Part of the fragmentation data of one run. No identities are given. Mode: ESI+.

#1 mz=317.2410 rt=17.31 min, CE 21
75.882:0.08
102.128:1.00
246.915:0.09

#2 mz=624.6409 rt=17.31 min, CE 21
84.912:0.07
88.112:1.00
221.084:0.10
239.095:0.11
281.296:0.06
295.103:0.08
524.615:0.07
537.534:0.09
565.572:0.11
624.632:0.45

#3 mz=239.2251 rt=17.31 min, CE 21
102.128:1.00
200.994:0.06

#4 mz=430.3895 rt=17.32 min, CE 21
60.081:0.21
64.977:0.14
68.900:0.07
71.885:0.06
98.984:0.07
106.850:0.06
158.964:1.00
208.952:0.08
360.029:0.10
430.388:0.10

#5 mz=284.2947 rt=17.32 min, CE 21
284.056:0.01
284.295:1.00

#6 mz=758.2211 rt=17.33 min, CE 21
149.045:0.10
221.084:0.10
281.051:0.12
299.062:0.32
355.069:0.14
359.029:0.12
415.035:0.14
429.089:0.11
503.107:0.10
758.221:1.00

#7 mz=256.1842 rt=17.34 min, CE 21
125.107:0.01
174.106:0.01
194.009:0.04
256.184:1.00

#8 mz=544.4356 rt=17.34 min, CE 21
125.927:0.69
154.160:0.91
176.916:0.64
212.930:0.73
213.988:0.67
225.999:0.81
227.084:1.00
446.459:0.67

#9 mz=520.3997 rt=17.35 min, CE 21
102.128:1.00
346.672:0.49
348.775:0.44
462.212:0.41
462.264:0.42

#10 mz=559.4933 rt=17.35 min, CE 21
80.935:0.33
102.035:0.41
170.154:1.00
174.886:0.32
264.833:0.31
269.168:0.31
306.815:0.32
518.450:0.36

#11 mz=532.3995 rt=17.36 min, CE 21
58.049:0.23
94.021:0.23
118.844:0.23
142.123:1.00
173.976:0.22
302.989:0.23
370.359:0.26

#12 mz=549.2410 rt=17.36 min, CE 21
99.870:0.94
102.128:0.97
293.014:0.73
316.208:0.75
360.194:0.80
413.268:1.00
469.236:0.71
521.359:0.67

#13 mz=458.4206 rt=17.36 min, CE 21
64.977:0.53
77.886:0.55
88.112:1.00
228.986:0.50
280.240:0.58
427.173:0.51

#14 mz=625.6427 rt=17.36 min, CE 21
88.112:1.00
295.104:0.22
326.356:0.18
333.108:0.18
425.897:0.20
513.256:0.61
525.459:0.20
538.537:0.24
569.319:0.24
625.640:0.65

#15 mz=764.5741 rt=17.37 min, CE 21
102.128:1.00
764.574:0.36

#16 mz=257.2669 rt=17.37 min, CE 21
88.076:0.01
134.922:0.01
159.039:0.01
195.013:0.02
196.005:0.01
257.267:1.00

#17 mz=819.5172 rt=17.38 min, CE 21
88.006:0.47
116.039:0.57
139.822:0.55
156.174:1.00
375.796:0.60
378.085:0.48
407.492:0.55
435.095:0.56
520.883:0.58
686.590:0.60

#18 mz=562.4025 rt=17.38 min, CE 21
74.096:0.38
88.112:1.00
141.006:0.16
562.398:0.23

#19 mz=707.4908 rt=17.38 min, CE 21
89.921:0.19
101.090:0.21
186.778:0.21
216.063:0.21
243.267:0.20
327.732:0.24
424.707:0.21
654.445:0.21
707.489:1.00

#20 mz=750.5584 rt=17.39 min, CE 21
88.112:1.00
750.558:0.56

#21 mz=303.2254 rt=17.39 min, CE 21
83.904:0.07
90.104:0.07
102.128:1.00
232.811:0.07

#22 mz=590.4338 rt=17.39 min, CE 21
102.128:1.00
342.877:0.16
474.681:0.19
590.429:0.30

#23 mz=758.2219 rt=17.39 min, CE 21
80.948:0.45
141.021:0.31
184.074:1.00
281.050:0.42
299.063:0.45

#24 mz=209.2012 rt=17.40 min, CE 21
149.023:0.05
167.033:0.01
209.201:1.00

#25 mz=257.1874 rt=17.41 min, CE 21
93.869:0.01
162.898:0.01
169.998:0.01
184.127:0.01
195.012:0.03
196.005:0.02
257.187:1.00

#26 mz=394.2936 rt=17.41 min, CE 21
57.070:0.51
150.027:0.48
151.028:0.58
209.117:0.95
394.297:1.00

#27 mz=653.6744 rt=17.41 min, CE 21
88.112:1.00
89.089:0.16
169.120:0.17
218.995:0.15
225.974:0.15
401.199:0.18
461.906:0.22
587.573:0.20
634.319:0.17
653.676:0.41

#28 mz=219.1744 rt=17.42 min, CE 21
64.086:0.02
157.987:0.02
191.200:0.03
212.984:0.02
219.174:1.00

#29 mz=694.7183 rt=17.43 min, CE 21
102.128:1.00
163.059:0.16
185.821:0.16
356.987:0.18
466.205:0.17
504.334:0.16
558.770:0.17
593.601:0.23
632.164:0.17
669.671:0.17

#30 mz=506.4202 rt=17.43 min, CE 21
57.002:0.35
64.977:0.41
86.067:0.38
116.107:1.00
228.053:0.39
333.757:0.40
435.203:0.38
439.356:0.42

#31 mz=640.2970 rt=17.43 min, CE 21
102.128:1.00
261.329:0.21
330.379:0.26
405.323:0.27
507.107:0.23
527.641:0.22
566.571:0.30
574.255:0.21

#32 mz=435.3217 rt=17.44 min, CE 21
52.884:0.25
60.240:0.27
67.390:0.27
101.626:0.26
101.756:0.25
106.177:0.28
124.625:0.24
175.300:0.24
312.822:0.23
435.325:1.00

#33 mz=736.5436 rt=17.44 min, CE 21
80.040:0.03
412.950:0.03
513.355:0.03
551.328:0.08
607.390:0.12
663.454:0.14
736.542:1.00

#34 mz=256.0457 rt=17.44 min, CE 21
125.107:0.09
194.009:0.61
256.046:1.00

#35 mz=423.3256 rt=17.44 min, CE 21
100.974:0.06
164.138:0.06
199.911:0.06
257.218:0.07
310.038:0.06
423.326:1.00

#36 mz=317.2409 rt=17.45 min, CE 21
69.971:0.09
98.108:0.09
102.128:1.00
106.993:0.09
161.840:0.09
194.947:0.08
269.216:0.09

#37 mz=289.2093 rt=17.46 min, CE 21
88.112:1.00
255.050:0.10

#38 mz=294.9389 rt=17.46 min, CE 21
158.964:1.00
221.117:0.76

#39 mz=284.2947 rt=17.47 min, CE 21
284.056:0.01
284.295:1.00

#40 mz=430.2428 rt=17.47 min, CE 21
60.081:0.11
61.002:0.09
64.978:0.10
133.871:0.08
158.964:1.00
256.892:0.08
311.295:0.11
430.243:0.75

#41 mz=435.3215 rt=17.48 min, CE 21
73.962:0.60
75.096:0.61
149.024:1.00
391.284:0.94
404.478:0.61
424.150:0.62
433.367:0.61

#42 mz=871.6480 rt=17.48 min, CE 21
198.826:0.09
202.886:0.09
209.201:1.00
337.869:0.08
353.060:0.08
382.344:0.10
566.746:0.09
584.579:0.09
590.291:0.12
871.644:0.13

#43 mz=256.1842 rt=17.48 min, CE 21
125.107:0.01
194.009:0.04
256.184:1.00

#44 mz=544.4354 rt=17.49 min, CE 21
78.014:0.22
81.939:0.17
154.159:0.18
203.086:1.00
227.084:0.30
333.000:0.18
339.816:0.17
372.797:0.17
405.391:0.23
427.491:0.17

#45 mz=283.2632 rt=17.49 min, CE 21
174.161:0.06
283.263:1.00

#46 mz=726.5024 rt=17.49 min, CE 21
102.128:1.00
603.792:0.18
648.596:0.16
656.955:0.16
726.504:0.18

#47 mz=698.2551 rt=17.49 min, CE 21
102.128:0.36
196.968:0.24
221.084:0.51
239.094:0.28
277.817:0.26
295.103:0.42
369.124:0.35
470.976:0.22
485.593:0.21
698.252:1.00

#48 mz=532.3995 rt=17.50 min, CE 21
123.941:0.31
142.123:1.00
183.088:0.20
216.862:0.20
240.968:0.20
351.327:0.22
424.699:0.23

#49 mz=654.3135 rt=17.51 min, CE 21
79.508:0.17
81.998:0.20
88.112:1.00
95.669:0.19
101.251:0.21
104.835:0.18
119.506:0.18
160.639:0.20
166.309:0.17
349.553:0.20

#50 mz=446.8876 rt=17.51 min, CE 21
64.977:0.50
68.014:0.44
76.009:0.47
88.004:0.49
149.023:1.00
152.160:0.57
174.938:0.97
415.169:0.57

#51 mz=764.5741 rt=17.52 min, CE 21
102.128:1.00
764.574:0.38

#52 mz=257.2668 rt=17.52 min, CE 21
67.899:0.01
77.908:0.01
147.132:0.01
195.013:0.03
196.005:0.02
257.267:1.00

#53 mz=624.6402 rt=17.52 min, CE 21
83.920:0.18
88.112:1.00
119.135:0.15
325.370:0.18
399.103:0.17
513.254:0.28
538.541:0.18
569.319:0.26

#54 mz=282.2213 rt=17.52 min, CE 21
100.994:0.04
146.833:0.03
282.222:1.00

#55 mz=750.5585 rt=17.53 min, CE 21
88.112:1.00
750.558:0.59

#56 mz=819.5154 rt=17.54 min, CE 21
120.851:0.68
156.175:1.00
472.888:0.75

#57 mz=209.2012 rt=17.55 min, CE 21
149.023:0.04
167.034:0.01
209.201:1.00

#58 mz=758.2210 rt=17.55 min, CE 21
149.045:0.07
221.084:0.09
281.052:0.20
299.062:0.32
355.070:0.16
359.028:0.14
415.036:0.13
429.090:0.13
503.107:0.10
758.221:1.00

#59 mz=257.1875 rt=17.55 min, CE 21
89.032:0.01
169.836:0.01
194.932:0.01
195.013:0.02
196.005:0.02
257.187:1.00

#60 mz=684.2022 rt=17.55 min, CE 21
73.047:0.05
203.086:0.20
221.085:0.14
225.043:0.08
299.062:0.06
341.018:0.11
355.071:0.22
359.029:0.23
429.090:0.39
684.203:1.00

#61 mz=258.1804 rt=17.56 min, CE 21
196.004:0.08
258.179:1.00

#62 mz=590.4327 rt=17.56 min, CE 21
64.978:0.14
82.078:0.14
102.128:1.00
105.072:0.12
124.116:0.13
141.096:0.13
169.796:0.13
440.162:0.14
513.950:0.14
590.429:0.25

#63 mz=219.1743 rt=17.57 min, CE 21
50.916:0.02
51.078:0.02
203.085:0.12
219.174:1.00

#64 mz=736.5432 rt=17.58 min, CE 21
109.135:0.03
144.002:0.03
414.662:0.03
495.264:0.04
551.328:0.11
582.105:0.03
586.648:0.03
607.391:0.11
663.453:0.11
736.542:1.00

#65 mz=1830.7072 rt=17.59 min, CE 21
177.785:0.76
192.357:0.73
208.802:0.68
323.813:0.71
932.366:0.83
957.915:0.73
1104.943:0.82
1201.096:0.73
1370.707:1.00

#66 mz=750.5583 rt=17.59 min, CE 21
88.112:1.00
89.115:0.36
171.846:0.22
202.090:0.41
202.920:0.26

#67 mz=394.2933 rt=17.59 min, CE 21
71.086:0.47
149.023:0.50
150.026:0.48
151.028:0.74
209.117:1.00
258.041:0.45
304.949:0.40
338.410:0.49
368.831:0.50
394.295:0.52

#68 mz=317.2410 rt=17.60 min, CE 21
102.128:1.00
201.858:0.09
230.805:0.09

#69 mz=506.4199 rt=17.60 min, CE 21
61.987:0.86
80.909:0.75
84.967:0.74
102.128:0.92
188.088:0.74
256.202:0.83
503.827:1.00

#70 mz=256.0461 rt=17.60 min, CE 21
88.076:0.07
125.107:0.07
194.009:0.64
256.046:1.00

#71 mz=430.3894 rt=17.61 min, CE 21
60.081:0.19
64.977:0.14
71.017:0.07
90.045:0.07
158.964:1.00
198.141:0.06
249.739:0.09
275.025:0.07
399.774:0.08
430.390:0.16

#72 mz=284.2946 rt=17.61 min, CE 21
284.056:0.01
284.295:1.00

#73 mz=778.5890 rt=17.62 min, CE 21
116.107:0.93
116.144:1.00
544.562:0.24
670.641:0.24

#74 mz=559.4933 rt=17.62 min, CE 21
133.953:0.61
204.995:0.58
353.358:0.63
398.967:0.60
475.400:0.77
517.448:1.00

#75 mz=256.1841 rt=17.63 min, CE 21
125.107:0.01
194.009:0.05
256.184:1.00

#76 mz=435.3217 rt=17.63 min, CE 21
62.903:0.27
104.109:0.26
138.020:0.25
237.118:0.25
262.018:0.24
435.325:1.00

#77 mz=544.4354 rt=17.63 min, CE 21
102.092:0.74
122.034:0.68
154.159:0.83
167.994:0.74
194.155:0.76
227.083:1.00
258.813:0.74

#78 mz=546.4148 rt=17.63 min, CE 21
156.138:1.00
311.742:0.25
489.371:0.28

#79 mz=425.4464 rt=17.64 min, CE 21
62.287:0.85
66.822:0.87
81.778:0.93
82.540:0.88
84.071:0.82
100.184:1.00
101.914:0.86
142.448:0.91
194.834:0.90
276.532:0.84

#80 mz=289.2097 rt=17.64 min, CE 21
60.023:0.10
69.915:0.11
88.112:1.00

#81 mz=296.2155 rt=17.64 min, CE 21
125.107:0.20
207.186:0.42
296.216:1.00

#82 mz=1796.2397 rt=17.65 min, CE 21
154.438:0.80
225.165:0.89
423.793:1.00
453.832:0.90
466.242:0.79
609.107:0.92
1079.566:0.87
1109.296:0.96
1175.087:0.84
1521.716:0.91

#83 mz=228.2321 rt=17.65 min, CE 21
168.175:0.13
228.232:1.00

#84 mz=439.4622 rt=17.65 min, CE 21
89.904:0.89
106.062:0.93
112.975:0.91
150.093:1.00
240.151:0.96
342.228:0.91
374.966:0.99

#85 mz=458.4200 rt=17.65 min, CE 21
51.259:0.41
51.421:0.43
70.365:0.46
70.633:0.42
83.286:0.45
88.112:1.00
91.172:0.46
106.244:0.41
167.244:0.43
196.986:0.46

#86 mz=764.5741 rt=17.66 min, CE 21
102.128:1.00
764.574:0.36

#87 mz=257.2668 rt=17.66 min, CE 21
125.108:0.02
143.920:0.01
195.013:0.01
215.766:0.01
257.267:1.00

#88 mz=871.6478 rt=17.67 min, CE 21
107.008:0.08
209.201:1.00
269.787:0.08
493.137:0.08
550.416:0.09
857.012:0.09
871.654:0.13

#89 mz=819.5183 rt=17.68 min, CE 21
85.895:0.58
125.009:0.57
156.138:0.71
156.175:1.00
209.820:0.55
372.676:0.59
433.009:0.62
705.934:0.61

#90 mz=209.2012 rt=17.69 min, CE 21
149.023:0.05
209.201:1.00

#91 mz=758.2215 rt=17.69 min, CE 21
149.045:0.09
221.084:0.08
281.051:0.20
299.062:0.34
355.070:0.14
359.028:0.15
415.036:0.11
429.088:0.13
503.107:0.09
758.221:1.00

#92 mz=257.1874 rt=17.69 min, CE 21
68.961:0.01
109.149:0.01
126.111:0.01
152.104:0.01
170.155:0.01
195.013:0.03
196.006:0.01
257.188:1.00

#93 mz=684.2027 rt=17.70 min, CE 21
73.047:0.09
149.045:0.07
221.085:0.08
239.095:0.07
341.018:0.15
355.069:0.24
359.028:0.21
429.088:0.36
458.964:0.06
684.203:1.00

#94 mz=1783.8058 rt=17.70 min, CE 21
161.538:0.82
170.256:0.78
550.627:0.96
582.893:0.91
585.448:0.79
1191.281:0.89
1225.730:0.89
1480.330:1.00

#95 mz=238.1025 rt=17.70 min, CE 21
102.128:0.58
131.085:0.90
132.089:1.00
213.257:0.29

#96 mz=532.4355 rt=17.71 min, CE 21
142.123:1.00
160.118:0.21
170.187:0.19
177.975:0.22
234.045:0.24
281.729:0.26
417.354:0.26
429.266:0.25

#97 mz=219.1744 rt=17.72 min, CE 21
115.071:0.02
169.933:0.02
177.091:0.03
208.852:0.02
219.174:1.00

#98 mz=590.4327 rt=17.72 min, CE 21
64.978:0.21
66.967:0.11
102.128:1.00
145.952:0.13
263.039:0.15
366.834:0.15
590.432:0.36

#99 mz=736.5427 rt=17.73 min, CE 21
111.033:0.02
261.786:0.03
368.990:0.03
495.267:0.06
551.329:0.13
607.391:0.11
663.454:0.09
736.543:1.00

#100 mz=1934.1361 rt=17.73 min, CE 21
164.374:0.70
171.640:0.77
191.981:0.75
291.308:0.92
314.391:0.88
555.871:0.89
604.660:1.00
982.381:0.84
1487.194:0.98

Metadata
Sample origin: Homo sapiens; human cytomegalovirus
Mass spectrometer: Thermo Orbitrap Exploris 240
Preparation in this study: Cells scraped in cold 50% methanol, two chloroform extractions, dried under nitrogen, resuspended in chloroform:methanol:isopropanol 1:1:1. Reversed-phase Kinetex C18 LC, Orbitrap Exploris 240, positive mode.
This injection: treatment: HCMV infection with phosphonoacetic acid; dose: 100 ug/mL; method: positive mode, reversed phase C18; strain: primary human foreskin fibroblasts (HFF); time: 72 hours post infection; material: cultured primary fibroblast cells
Project: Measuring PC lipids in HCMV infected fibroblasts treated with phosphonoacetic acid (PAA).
